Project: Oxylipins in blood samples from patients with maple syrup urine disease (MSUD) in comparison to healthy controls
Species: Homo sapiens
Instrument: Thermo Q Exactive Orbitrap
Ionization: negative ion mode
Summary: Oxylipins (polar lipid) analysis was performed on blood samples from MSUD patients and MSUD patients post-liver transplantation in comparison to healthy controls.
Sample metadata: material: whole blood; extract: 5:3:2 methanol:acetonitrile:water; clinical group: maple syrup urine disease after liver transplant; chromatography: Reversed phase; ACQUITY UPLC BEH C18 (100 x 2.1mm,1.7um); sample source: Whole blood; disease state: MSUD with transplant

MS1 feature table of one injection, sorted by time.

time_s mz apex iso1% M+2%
39 268.814 2.6e5 - -
39 322.804 2.5e5 - -
39 590.791 2.5e5 - -
39 670.731 2.4e5 - -
39 292.807 2.4e5 - -
39 190.017 2.4e5 - -
39 536.842 2.3e5 - -
39 687.057 2.3e5 - -
39 496.903 2.2e5 - -
39 412.711 2.2e5 - -
39 612.771 2.1e5 - -
39 396.737 2.1e5 - -
39 170.892 2.0e5 - -
39 230.064 2.0e5 - -
39 654.758 2.0e5 - -
39 532.861 2.0e5 - -
39 542.605 1.9e5 - -
39 544.602 1.9e5 - -
39 112.050 1.9e5 - -
39 284.099 1.8e5 - -
39 402.682 3.9e5 - -
39 478.902 3.8e5 - -
39 287.052 3.7e5 - -
39 386.708 3.6e5 - -
39 476.615 3.6e5 - -
39 444.952 3.5e5 - -
39 468.672 3.3e5 - -
39 558.844 3.3e5 - -
39 330.747 3.1e5 - -
39 516.887 3.0e5 - -
39 404.015 3.0e5 - -
39 484.646 2.9e5 - -
39 340.749 2.7e5 - -
39 448.999 2.6e5 - -
39 494.906 2.6e5 - -
39 426.981 2.4e5 - -
39 382.714 2.4e5 - -
39 408.716 2.3e5 - -
39 172.027 2.2e5 - -
39 416.680 2.2e5 - -
39 205.992 2.2e5 - -
39 518.599 2.1e5 - -
39 326.772 1.9e5 - -
39 314.773 1.8e5 - -
40 476.905 3.9e5 - -
40 161.993 3.7e5 - -
40 298.115 3.4e5 - -
40 189.004 2.6e5 - -
40 324.775 2.6e5 - -
40 192.863 2.4e5 - -
40 205.017 2.2e5 - -
40 536.571 1.7e5 - -
40 270.791 4.0e5 - -
40 294.804 3.6e5 - -
40 146.064 3.6e5 - -
40 160.940 3.3e5 - -
40 191.983 2.9e5 - -
40 155.065 2.8e5 - -
40 199.022 2.6e5 - -
40 342.746 2.4e5 - -
40 478.612 2.1e5 - -
40 296.801 1.9e5 - -
40 220.991 1.8e5 - -
40 310.151 3.7e5 - -
40 474.617 3.7e5 - -
40 462.638 2.3e5 - -
41 384.711 4.1e5 - -
41 458.643 4.0e5 - -
41 376.726 3.5e5 - -
41 190.038 2.8e5 - -
41 398.687 2.5e5 - -
41 454.653 2.5e5 - -
41 456.648 2.4e5 - -
41 183.035 1.9e5 - -
41 302.793 4.2e5 - -
41 462.591 4.1e5 - -
41 380.721 3.9e5 - -
41 460.641 3.9e5 - -
41 241.960 3.8e5 - -
41 566.527 3.7e5 - -
41 692.378 3.6e5 - -
41 154.880 3.5e5 - -
41 618.445 3.4e5 - -
41 257.935 3.3e5 - -
41 185.993 3.3e5 - -
41 686.387 3.2e5 - -
41 556.492 3.2e5 - -
41 392.700 3.2e5 - -
41 394.697 3.2e5 - -
41 419.963 3.1e5 - -
41 338.689 3.1e5 - -
41 452.656 3.1e5 - -
41 370.778 3.0e5 - -
41 306.741 3.0e5 - -
41 520.550 3.0e5 - -
41 182.946 2.9e5 - -
41 114.893 2.8e5 - -
41 534.573 2.8e5 - -
41 478.565 2.6e5 - -
41 558.490 2.5e5 - -
41 554.495 2.5e5 - -
41 662.428 2.5e5 - -
41 450.659 2.4e5 - -
41 239.077 2.4e5 - -
41 536.524 2.4e5 - -
41 551.854 2.2e5 - -
41 549.857 2.1e5 - -
41 168.027 2.1e5 - -
41 486.554 2.0e5 - -
41 404.633 4.1e5 - -
41 446.617 4.1e5 - -
41 670.413 4.1e5 - -
41 602.471 4.0e5 - -
41 276.077 3.9e5 - -
41 470.580 3.8e5 - -
41 748.339 3.7e5 - -
41 612.454 3.7e5 - -
41 356.711 3.7e5 - -
41 210.842 3.5e5 - -
41 732.365 3.3e5 - -
41 750.336 3.2e5 - -
41 512.564 3.0e5 - -
41 730.368 2.9e5 - -
41 396.648 2.9e5 - -
41 360.752 2.8e5 - -
41 746.343 2.8e5 - -
41 568.525 2.7e5 - -
41 305.064 2.7e5 - -
41 208.845 2.6e5 - -
41 277.927 2.5e5 - -
41 638.463 2.4e5 - -
41 407.758 2.4e5 - -
41 494.594 2.2e5 - -
41 345.805 2.0e5 - -
41 130.050 2.0e5 - -
41 493.895 1.8e5 - -
41 210.065 1.7e5 - -
42 253.999 4.2e5 - -
42 475.924 4.1e5 - -
42 304.791 4.0e5 - -
42 320.765 4.0e5 - -
42 288.769 3.7e5 - -
42 362.749 3.5e5 - -
42 586.498 3.4e5 - -
42 678.402 3.4e5 - -
42 219.978 3.2e5 - -
42 454.606 3.2e5 - -
42 331.829 3.2e5 - -
42 403.988 3.1e5 - -
42 491.898 3.0e5 - -
42 268.801 3.0e5 - -
42 477.921 2.9e5 - -
42 308.099 2.9e5 - -
42 492.596 2.8e5 - -
42 430.643 2.8e5 - -
42 436.682 2.6e5 - -
42 380.673 2.6e5 - -
42 181.000 2.6e5 - -
42 490.599 2.5e5 - -
42 396.694 2.4e5 - -
42 347.084 2.4e5 - -
42 348.921 2.4e5 - -
42 271.873 2.3e5 - -
42 364.746 2.3e5 - -
42 238.025 2.3e5 - -
42 644.653 2.3e5 - -
42 201.124 2.2e5 - -
42 286.820 2.2e5 - -
42 248.023 2.2e5 - -
42 624.482 2.1e5 - -
42 181.050 2.1e5 - -
42 421.735 2.0e5 - -
42 315.893 1.7e5 - -
42 362.898 4.0e5 - -
42 272.992 3.3e5 - -
42 224.979 2.9e5 - -
42 362.702 2.7e5 - -
42 403.764 2.5e5 - -
42 329.831 2.1e5 - -
42 306.788 2.0e5 - -
42 217.018 1.8e5 - -
42 315.901 1.6e5 - -
42 166.038 4.3e5 - -
42 364.895 4.3e5 - -
42 290.963 4.1e5 - -
42 405.761 4.0e5 - -
42 395.096 3.9e5 - -
42 197.022 3.1e5 - -
42 318.077 2.8e5 - -
42 305.045 2.5e5 - -
42 380.009 2.5e5 - -
42 347.802 2.5e5 - -
42 389.787 2.5e5 - -
42 630.675 2.4e5 - -
42 451.019 2.4e5 - -
42 320.062 2.2e5 - -
42 190.054 2.2e5 - -
42 281.036 2.2e5 - -
42 391.785 1.9e5 - -
42 303.050 1.9e5 - -
